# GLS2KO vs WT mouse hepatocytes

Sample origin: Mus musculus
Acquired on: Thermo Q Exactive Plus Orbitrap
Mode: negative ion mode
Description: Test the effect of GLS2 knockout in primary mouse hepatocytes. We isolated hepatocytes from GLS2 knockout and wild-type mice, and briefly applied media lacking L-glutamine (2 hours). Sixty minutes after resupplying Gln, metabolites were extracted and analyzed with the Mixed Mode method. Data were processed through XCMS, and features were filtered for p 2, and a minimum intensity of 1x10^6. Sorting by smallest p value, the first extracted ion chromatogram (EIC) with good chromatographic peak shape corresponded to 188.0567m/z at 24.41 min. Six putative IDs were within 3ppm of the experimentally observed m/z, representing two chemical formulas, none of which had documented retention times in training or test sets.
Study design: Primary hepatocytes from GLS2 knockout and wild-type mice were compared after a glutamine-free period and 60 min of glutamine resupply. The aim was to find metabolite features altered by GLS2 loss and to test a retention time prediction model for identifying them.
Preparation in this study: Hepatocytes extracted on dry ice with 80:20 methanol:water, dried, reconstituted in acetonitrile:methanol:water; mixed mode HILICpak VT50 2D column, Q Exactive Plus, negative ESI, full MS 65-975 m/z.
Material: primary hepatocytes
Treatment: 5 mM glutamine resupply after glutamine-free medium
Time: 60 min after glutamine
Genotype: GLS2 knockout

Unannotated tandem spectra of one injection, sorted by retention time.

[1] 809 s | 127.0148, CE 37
mz = [126.905, 127.047]
intensity = [100, 1]

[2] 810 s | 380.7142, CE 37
mz = [126.905, 380.715]
intensity = [100, 15]

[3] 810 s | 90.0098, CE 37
mz = [66.587, 67.510, 72.094, 86.770, 90.010]
intensity = [11, 11, 26, 11, 100]

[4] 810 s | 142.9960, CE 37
mz = [73.999, 75.009, 116.026, 118.092]
intensity = [8, 100, 15, 7]

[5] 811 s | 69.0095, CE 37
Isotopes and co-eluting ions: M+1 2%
mz = [51.007, 57.321, 60.159, 69.009]
intensity = [6, 3, 3, 100]

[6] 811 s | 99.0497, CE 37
mz = [82.954, 99.050]
intensity = [100, 24]

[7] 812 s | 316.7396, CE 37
mz = [61.533, 63.814, 97.579, 100.817, 112.986, 126.905, 142.622, 316.740]
intensity = [2, 1, 1, 2, 5, 25, 1, 100]

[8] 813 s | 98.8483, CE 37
mz = [82.954]
intensity = [100]

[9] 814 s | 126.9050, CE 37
mz = [126.905, 127.049]
intensity = [100, 1]

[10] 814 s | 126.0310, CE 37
mz = [66.594, 98.267, 126.031]
intensity = [41, 37, 100]

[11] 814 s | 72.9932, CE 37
mz = [57.207, 66.707, 67.583, 72.993]
intensity = [28, 26, 20, 100]

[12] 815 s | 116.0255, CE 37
mz = [51.155, 72.357, 73.734, 88.219, 89.015, 102.783, 103.857, 116.025]
intensity = [4, 6, 5, 5, 80, 4, 4, 100]

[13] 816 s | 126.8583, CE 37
mz = [126.905, 127.048]
intensity = [100, 1]

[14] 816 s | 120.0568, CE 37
mz = [72.993, 105.033, 120.057]
intensity = [4, 4, 100]

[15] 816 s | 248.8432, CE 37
mz = [98.949, 112.986, 126.905, 248.843]
intensity = [100, 3, 10, 20]

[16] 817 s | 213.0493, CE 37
mz = [71.909, 72.500, 129.402, 140.290, 145.062]
intensity = [17, 37, 17, 20, 100]

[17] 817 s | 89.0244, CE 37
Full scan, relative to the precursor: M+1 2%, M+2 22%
mz = [61.442, 71.651, 72.346, 89.024]
intensity = [14, 13, 27, 100]

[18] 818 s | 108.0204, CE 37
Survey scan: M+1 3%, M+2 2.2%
mz = [51.403, 55.654, 58.030, 80.444, 83.025]
intensity = [23, 24, 100, 24, 28]

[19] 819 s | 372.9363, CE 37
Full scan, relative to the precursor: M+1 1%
mz = [126.905]
intensity = [100]

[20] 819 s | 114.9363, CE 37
mz = [72.057, 73.041, 114.936]
intensity = [2, 2, 100]

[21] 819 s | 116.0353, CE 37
mz = [65.014, 72.046, 89.015]
intensity = [6, 9, 100]

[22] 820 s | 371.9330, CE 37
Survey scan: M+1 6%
mz = [126.905]
intensity = [100]

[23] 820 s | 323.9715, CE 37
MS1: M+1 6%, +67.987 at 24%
mz = [73.945, 102.056, 126.905, 165.890, 234.915, 251.951, 297.872]
intensity = [3, 3, 100, 4, 3, 5, 3]

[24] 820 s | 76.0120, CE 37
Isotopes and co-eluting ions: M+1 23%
mz = [68.132, 76.012]
intensity = [9, 100]

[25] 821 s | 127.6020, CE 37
mz = [54.977, 67.588, 72.469, 77.469]
intensity = [67, 97, 100, 78]

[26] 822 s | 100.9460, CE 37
mz = [57.034, 84.951, 100.946]
intensity = [1, 4, 100]

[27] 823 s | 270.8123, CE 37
mz = [126.905]
intensity = [100]

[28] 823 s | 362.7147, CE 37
mz = [79.767, 79.859, 126.905, 184.138, 362.715]
intensity = [6, 6, 84, 5, 100]

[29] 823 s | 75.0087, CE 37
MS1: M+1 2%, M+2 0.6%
mz = [71.220, 72.993, 75.009]
intensity = [1, 6, 100]

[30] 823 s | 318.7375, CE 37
mz = [51.049, 68.953, 71.095, 118.079, 126.905, 318.738]
intensity = [3, 3, 19, 3, 30, 100]
